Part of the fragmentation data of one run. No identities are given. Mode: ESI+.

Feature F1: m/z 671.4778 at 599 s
333.2004 8
334.2029 2
335.2133 2
339.2852 1
367.2388 1
389.2269 3
390.2256 1
391.2378 1
648.7610 1
649.4234 1
649.7712 1
669.4597 3
669.9581 1
671.4780 100

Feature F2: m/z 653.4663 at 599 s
135.1185 1
158.9584 1
317.2044 10
318.2086 3
337.2680 1
373.2296 4
374.2288 1
429.3296 1
634.1004 1
649.7592 1
650.0915 1
650.4975 1
651.4512 1
651.5548 1
653.4673 100

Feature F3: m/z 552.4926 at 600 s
142.9364 38
226.9459 4
250.2506 16
251.2532 4
262.2487 100
263.2531 13
264.2673 4
280.2591 24
516.4818 5
549.4457 3
550.6236 30

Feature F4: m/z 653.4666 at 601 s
226.9485 1
317.2039 15
318.2070 2
319.2100 1
337.2653 2
373.2321 7
374.2333 3
649.7565 2
650.5107 1
651.3807 1
651.4475 1
653.4674 100

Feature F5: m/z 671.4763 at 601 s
226.9482 4
265.9575 3
333.1987 10
335.2141 2
389.2242 5
649.0908 2
668.4423 8
668.6898 3
669.4603 27
669.9595 16
671.4778 100

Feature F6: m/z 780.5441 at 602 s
86.0976 9
146.9799 74
147.9834 4
164.9906 5
184.0710 100
185.0745 3
389.2990 5
465.2300 5
575.4935 28
576.5016 14
597.4799 59
598.4829 24
599.4843 6
721.4684 57
722.4725 24
723.4744 7
780.5439 95

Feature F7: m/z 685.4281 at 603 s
184.0724 12
185.0749 3
216.9187 3
226.9470 6
618.4704 4
682.4489 4
682.7820 21
683.1187 27
683.4498 16
683.7847 8
685.4262 100

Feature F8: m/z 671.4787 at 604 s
265.9601 1
333.1994 12
334.2009 1
335.2141 1
339.2893 2
389.2287 5
668.1117 3
668.4387 5
668.5132 2
668.7769 3
669.1006 1
669.4581 36
669.8878 1
669.9617 22
671.4791 100

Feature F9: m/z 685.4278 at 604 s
184.0718 6
668.1801 3
682.4963 5
682.7852 24
683.0522 2
683.1158 26
683.4549 22
683.7856 8
685.4263 100

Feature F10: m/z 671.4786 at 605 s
333.1992 10
334.2039 4
389.2242 7
390.2294 2
533.3679 1
668.1077 3
668.4326 5
668.5114 1
668.5852 2
668.7734 2
669.3439 1
669.4601 38
669.5927 1
669.9607 29
671.4780 100

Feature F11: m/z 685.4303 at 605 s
335.2111 3
618.4965 3
682.4548 4
682.5034 4
682.7857 25
683.1154 31
683.4504 24
683.7883 14
685.4295 100

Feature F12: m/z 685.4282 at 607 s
184.0676 4
629.4684 3
682.1047 3
682.4839 4
682.5282 4
682.7842 34
683.0338 4
683.1202 46
683.4515 35
683.7827 15
685.4283 100

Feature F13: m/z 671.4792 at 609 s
226.9478 5
333.1980 9
339.2794 4
389.2299 5
533.3766 4
668.1089 47
668.4426 73
668.5724 9
668.7786 36
669.1081 15
669.3388 7
669.4595 100
669.6291 5
669.9608 77
671.4745 76

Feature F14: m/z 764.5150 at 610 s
120.9652 15
164.0054 15
184.0718 30
185.0729 5
226.9484 7
239.2346 7
313.2713 6
354.2746 8
603.5265 6
621.4700 5
623.4948 100
624.4421 6
624.4989 50
625.5071 18
627.5297 10
719.4540 5
760.8346 10
761.1711 17
761.4927 15
761.8442 8
762.1693 5
762.4940 15

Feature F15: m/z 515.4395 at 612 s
142.9377 11
515.4390 100

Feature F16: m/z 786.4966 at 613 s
120.9663 6
164.0067 23
184.0707 100
185.0724 4
415.2198 3
623.4941 8
624.4990 5
645.4790 28
646.4854 14
647.4879 5
743.4568 18
744.4609 4
784.4705 5
784.5778 7
786.4966 21

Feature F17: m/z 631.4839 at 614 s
158.9645 8
226.9486 15
291.1969 3
319.2196 9
375.2441 8
492.3028 4
562.4784 6
589.4294 3
613.3859 3
628.0889 4
628.1550 4
628.4371 4
628.4855 4
628.7593 4
629.4682 44
631.4843 100

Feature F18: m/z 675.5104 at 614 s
184.0702 16
226.9466 3
335.2120 8
391.2372 4
537.4169 3
605.5365 3
653.4358 3
653.7670 4
654.0986 4
672.4815 8
672.5551 3
673.4860 10
673.5590 3
675.5085 100

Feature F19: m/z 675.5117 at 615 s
184.0704 12
185.0747 2
265.9546 3
335.2169 8
391.2343 3
537.4176 2
653.7662 3
654.1186 2
672.3694 3
672.4822 3
673.4899 6
675.5113 100

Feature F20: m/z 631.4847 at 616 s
158.9638 6
226.9481 15
375.2513 5
562.4755 7
589.4435 4
628.0898 9
628.4247 5
628.5169 6
629.3625 4
629.4689 100
631.4860 80

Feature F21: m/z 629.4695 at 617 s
90.9783 2
158.9625 3
226.9489 2
291.1889 2
317.1954 2
319.2197 3
562.4734 3
627.5174 2
627.9166 2
629.4689 100

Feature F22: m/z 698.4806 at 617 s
146.9814 8
158.9615 6
184.0694 6
226.9491 16
311.2508 5
311.2924 10
629.4702 5
682.4448 6
695.4684 7
698.4799 100

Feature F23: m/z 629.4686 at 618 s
158.9612 1
226.9480 1
313.2683 1
317.1757 1
317.2047 7
318.2109 2
373.2321 5
492.3173 1
558.4753 9
559.4815 3
589.4348 2
629.4678 100

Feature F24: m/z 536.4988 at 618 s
250.2501 12
262.2493 100
263.2531 19
264.2639 17
265.2674 4
280.2603 15
282.2765 3
518.4857 5

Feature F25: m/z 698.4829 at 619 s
119.0847 7
146.9792 4
184.0705 4
226.9467 19
311.2856 9
335.2139 5
495.4330 3
558.4786 6
559.4822 7
629.4671 6
696.5589 3
698.4815 100

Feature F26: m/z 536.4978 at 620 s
250.2507 10
252.2641 4
262.2494 100
263.2531 20
264.2653 18
265.2688 3
280.2588 20
282.2748 4
518.4839 3

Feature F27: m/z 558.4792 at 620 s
216.9179 11
226.9475 8
558.4800 100

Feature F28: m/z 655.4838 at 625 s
216.9217 2
226.9479 4
277.2161 1
317.2053 15
318.2086 3
319.2183 2
339.2850 2
373.2343 3
518.3247 1
584.4954 14
585.4995 7
589.4517 1
653.1758 1
653.4351 2
653.5128 1
653.7595 1
655.4832 100

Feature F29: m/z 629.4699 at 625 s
226.9482 6
313.2689 3
317.2049 17
318.2074 6
373.2370 6
492.2999 3
558.4805 10
559.4798 6
609.7434 3
629.4695 100

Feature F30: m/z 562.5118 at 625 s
158.9622 3
226.9467 4
252.2663 12
262.2492 4
264.2652 100
265.2683 19
282.2758 18
283.2790 5
544.5009 5
559.5051 6

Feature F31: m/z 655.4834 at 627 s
317.2038 19
318.2096 3
319.2237 1
339.2819 1
373.2275 6
374.2331 2
584.4929 5
585.5007 3
653.4420 2
655.4856 100

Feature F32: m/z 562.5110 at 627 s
90.9796 5
158.9620 10
161.0953 9
226.9479 9
252.2648 15
253.2692 6
262.2501 10
264.2646 100
265.2667 26
282.2767 20
492.3092 6
526.4880 6
544.5032 7
559.4736 5
559.5150 12
560.4097 5
560.5151 7

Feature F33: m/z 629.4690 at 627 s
313.2700 6
317.2021 16
627.4070 5
627.5215 9
629.4682 100

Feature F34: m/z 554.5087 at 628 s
142.9384 4
252.2649 27
253.2709 5
264.2653 100
265.2675 19
282.2749 16
283.2788 5
518.4855 4

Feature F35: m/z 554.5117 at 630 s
142.9364 17
252.2659 24
253.2687 5
264.2650 100
265.2675 20
272.2580 4
282.2764 23
283.2771 5
518.4911 4

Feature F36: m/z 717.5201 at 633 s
164.9197 5
226.9447 6
232.9049 5
335.2136 10
461.2891 4
578.5084 4
629.4746 5
630.4668 4
715.4979 5
715.5356 3
717.5218 100

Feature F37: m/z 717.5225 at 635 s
142.9354 3
164.9184 8
226.9502 3
232.9064 8
335.2139 15
336.2164 4
461.2853 8
629.4636 8
714.5984 3
715.5114 9
717.5210 100

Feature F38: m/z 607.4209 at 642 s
129.9863 6
197.9719 3
200.9485 4
226.9477 6
265.9598 8
536.3307 3
539.4359 100
540.4383 45
541.4452 9

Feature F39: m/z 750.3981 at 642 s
709.3755 100
710.3788 47
711.3743 55
712.3759 17

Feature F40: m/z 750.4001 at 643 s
709.3745 100
710.3782 45
711.3755 50
712.3766 20

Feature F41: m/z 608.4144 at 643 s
90.9776 4
129.9860 5
158.9634 5
197.9694 2
200.9498 5
226.9483 4
265.9584 10
283.2603 2
539.3683 2
539.4363 45
540.4371 14
541.4420 3
585.5150 3
605.4349 3
605.5312 2
606.5020 5
608.4159 100

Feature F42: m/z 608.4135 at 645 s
90.9772 5
129.9886 15
158.9597 11
197.9720 9
200.9500 12
226.9472 14
265.9599 21
539.4361 100
540.4385 38
541.4449 6
605.4104 8
605.5137 5
606.5035 7
608.4143 49

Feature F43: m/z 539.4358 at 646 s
90.9752 8
129.9857 35
158.9630 14
197.9723 6
200.9485 4
226.9488 10
264.2665 11
265.9612 10
490.4910 12
502.4908 10
503.4983 7
520.4999 4
536.3311 9
537.3333 6
539.4367 100

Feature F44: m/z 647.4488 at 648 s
90.9759 5
129.9859 12
147.1170 5
158.9615 4
226.9490 10
264.2650 5
347.1707 13
403.2334 5
441.2883 11
442.2921 4
539.4317 5
565.4558 6
578.5049 12
608.4130 7
645.4969 7
647.4528 100

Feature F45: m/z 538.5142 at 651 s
252.2655 13
264.2658 100
265.2690 19
282.2759 15
283.2784 4
520.5062 3

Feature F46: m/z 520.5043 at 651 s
252.2645 9
253.2670 4
264.2659 100
265.2689 20
282.2761 20
283.2809 4

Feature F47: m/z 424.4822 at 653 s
90.9766 5
200.1973 6
228.2281 6
424.4810 100

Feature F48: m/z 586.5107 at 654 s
90.9769 4
158.9638 11
216.9179 5
226.9503 7
511.3720 5
557.9984 5
583.4881 4
586.5132 100

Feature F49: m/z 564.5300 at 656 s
90.9773 6
158.9621 11
226.9483 18
252.2671 11
262.2504 13
263.2540 3
264.2655 100
265.2684 21
282.2758 22
546.5185 5

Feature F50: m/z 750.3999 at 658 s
226.9481 6
279.2674 4
361.2719 5
364.2574 4
385.2721 31
386.2746 6
709.2990 6
709.3741 100
710.3774 43
711.3749 51
712.3784 19
726.1645 3
726.4881 3

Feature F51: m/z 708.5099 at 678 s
90.9784 3
184.0741 3
226.9512 6
265.9583 8
439.2022 16
495.2657 55
496.2660 23
497.2639 5
551.3239 74
552.3296 34
553.3309 8
607.3884 100
608.3893 40
609.3976 8
663.4517 88
664.4551 46
665.4559 8
687.1249 4

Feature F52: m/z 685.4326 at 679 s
685.4328 100

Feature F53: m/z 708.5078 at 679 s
184.0690 6
226.9499 6
265.9572 5
439.2003 14
495.2608 54
496.2635 20
497.2739 5
551.3261 100
552.3281 32
553.3274 4
607.3882 86
608.3904 39
609.3934 11
663.4520 75
664.4501 39
665.4484 4

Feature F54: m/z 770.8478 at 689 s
90.9777 5
120.9664 5
158.9631 20
164.0088 3
226.9489 100
227.9556 7
265.9579 8
294.9337 11
362.9235 22
385.2712 6
430.9109 11
626.5179 4
727.4658 7
728.4609 3

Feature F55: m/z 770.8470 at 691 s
158.9639 26
164.0081 4
226.9083 3
226.9497 100
227.9517 5
265.9601 14
294.9342 9
362.8819 4
362.9237 27
385.2668 4
430.9125 12
626.5214 5
629.4783 5
727.4648 6
728.4761 5

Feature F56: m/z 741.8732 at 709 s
90.9767 11
129.9876 13
158.9627 11
197.9728 7
200.9491 6
226.9509 73
265.9604 100
266.9637 6
294.9431 6
362.9268 7
401.9321 18
430.9110 7
461.2582 5
469.9237 7
599.4951 14
681.0731 8

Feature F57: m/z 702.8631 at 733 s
90.9790 8
158.9637 25
184.0726 27
226.9504 100
227.9540 5
294.9362 3
339.2874 5
362.9217 8
430.9118 6

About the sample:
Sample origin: Mus musculus
Mass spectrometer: impact
Preparation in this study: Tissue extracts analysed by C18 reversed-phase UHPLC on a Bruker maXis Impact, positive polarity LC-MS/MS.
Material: cervix
Method: C18 RP-UHPLC positive maXis Impact
Treatment: Candida colonization
